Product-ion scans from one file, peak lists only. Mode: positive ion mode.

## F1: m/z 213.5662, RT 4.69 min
213.5662 999

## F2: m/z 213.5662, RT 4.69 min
79.0215 728
105.9170 218
133.0646 999
141.0005 431
146.9613 177
151.9585 365
158.0269 198
163.0278 494
163.0749 401
181.0381 223
195.9485 277

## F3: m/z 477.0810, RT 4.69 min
232.0600 999
233.0574 105
234.0564 22
247.1326 23
251.1273 839
252.1306 125
338.2319 77
339.2356 21
364.0836 182
365.0876 39
366.0848 25
367.0885 54
400.0623 171
401.0705 214
402.0742 30
403.0710 24
431.1040 262
432.1084 63
477.0811 382

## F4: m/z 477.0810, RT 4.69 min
92.0294 169
121.0282 240
341.0284 211
477.0800 999

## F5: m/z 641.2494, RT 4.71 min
641.2494 999

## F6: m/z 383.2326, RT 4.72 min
383.2325 999

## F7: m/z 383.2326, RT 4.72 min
123.0551 999
383.2329 864

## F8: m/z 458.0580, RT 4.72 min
79.0217 182
360.0152 278
375.0388 999
378.0260 282
393.0490 349
435.0394 371

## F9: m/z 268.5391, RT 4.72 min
211.0384 69
219.0250 157
220.0439 121
230.0334 81
248.0258 999
249.0239 66
249.0260 61
250.0455 661
251.0444 53

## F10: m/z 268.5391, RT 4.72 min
63.9983 27
79.0216 999
92.0257 21
227.0291 28

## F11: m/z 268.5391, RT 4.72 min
79.0216 999
92.0274 21
227.0303 22

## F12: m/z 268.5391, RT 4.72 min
61.0111 22
63.9983 27
79.0215 999
218.0248 24
227.0301 29

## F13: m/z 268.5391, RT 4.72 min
79.0215 999
92.0285 37
146.9457 33
219.5179 66

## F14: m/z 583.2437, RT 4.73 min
346.1549 85
347.1571 21
419.2691 163
420.2734 42
505.2345 45
506.2350 22
583.2437 999

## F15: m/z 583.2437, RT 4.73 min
92.0250 437
92.0311 385
267.1494 933
583.2464 999

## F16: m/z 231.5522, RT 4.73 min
79.0218 171
101.0032 216
188.0231 182
190.0185 325
197.0283 999
201.0244 448
206.0337 152

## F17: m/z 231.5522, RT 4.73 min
101.0031 555
167.9642 317
188.0228 371
190.0182 516
197.0278 999
201.0248 264

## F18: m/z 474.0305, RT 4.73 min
79.0219 70
92.0243 58
92.0299 65
371.9543 104
372.9999 361
375.9868 116
386.9793 107
391.0124 207
433.0039 999
435.9902 77

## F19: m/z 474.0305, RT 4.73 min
371.9566 121
373.0012 338
375.9867 76
386.9781 85
391.0110 223
433.0036 999
435.9913 66

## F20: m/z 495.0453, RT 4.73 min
360.0141 301
375.0383 999
378.0257 280
393.0480 344
435.0444 477

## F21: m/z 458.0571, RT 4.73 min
248.0258 21
301.0701 999
302.0732 175
303.0753 26

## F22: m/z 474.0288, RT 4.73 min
92.0285 65
148.0390 296
371.9558 68
372.9997 347
375.9879 110
386.9788 77
391.0098 192
433.0030 999
435.9900 85

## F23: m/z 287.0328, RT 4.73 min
219.0250 157
220.0439 121
230.0334 81
248.0258 999
249.0239 66
249.0260 61
250.0455 661
251.0444 53
287.0328 716

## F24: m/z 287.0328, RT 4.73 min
61.0111 33
63.9981 37
79.0216 999
153.0180 22
223.0309 30
227.0298 23

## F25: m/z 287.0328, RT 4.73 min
63.9982 31
79.0216 999
92.0301 35

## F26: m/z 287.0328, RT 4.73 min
79.0216 999
92.0272 86

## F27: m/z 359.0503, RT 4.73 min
79.0216 625
286.0461 423
301.0700 999

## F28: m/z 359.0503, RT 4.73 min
79.0215 683
301.0702 999

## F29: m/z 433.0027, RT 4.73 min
248.0258 21
301.0701 999
302.0732 175
303.0753 26

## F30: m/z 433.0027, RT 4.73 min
79.0216 412
372.9991 302
433.0028 999

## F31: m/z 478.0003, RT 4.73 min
248.0258 21
301.0701 999
302.0732 175
303.0753 26

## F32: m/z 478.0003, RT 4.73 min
312.0117 213
312.9788 392
355.9953 207
358.9834 655
374.0073 380
376.9958 303
399.9866 999
400.0645 216
417.9972 939

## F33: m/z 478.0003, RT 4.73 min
92.0275 277
312.9788 298
328.0019 189
355.9961 232
358.9825 430
372.9617 183
374.0063 424
376.9940 250
384.9628 191
399.9867 850
417.9963 999

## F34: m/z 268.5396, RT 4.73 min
63.9984 28
79.0217 999
92.0257 22
218.0254 20
220.0212 24
227.0297 24

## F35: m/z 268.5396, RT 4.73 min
63.9983 26
79.0217 999
227.0295 43

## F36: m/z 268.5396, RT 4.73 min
79.0217 999
92.0293 49
210.5134 33
219.5182 64
227.0305 40

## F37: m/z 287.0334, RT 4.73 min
63.9983 32
79.0217 999
80.0249 28

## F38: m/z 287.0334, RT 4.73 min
63.9985 26
79.0217 999
227.0301 34

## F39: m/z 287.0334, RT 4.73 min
63.9983 27
79.0217 999
180.9838 29
227.0297 35

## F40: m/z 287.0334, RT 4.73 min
79.0217 999
180.9847 57
219.5181 70
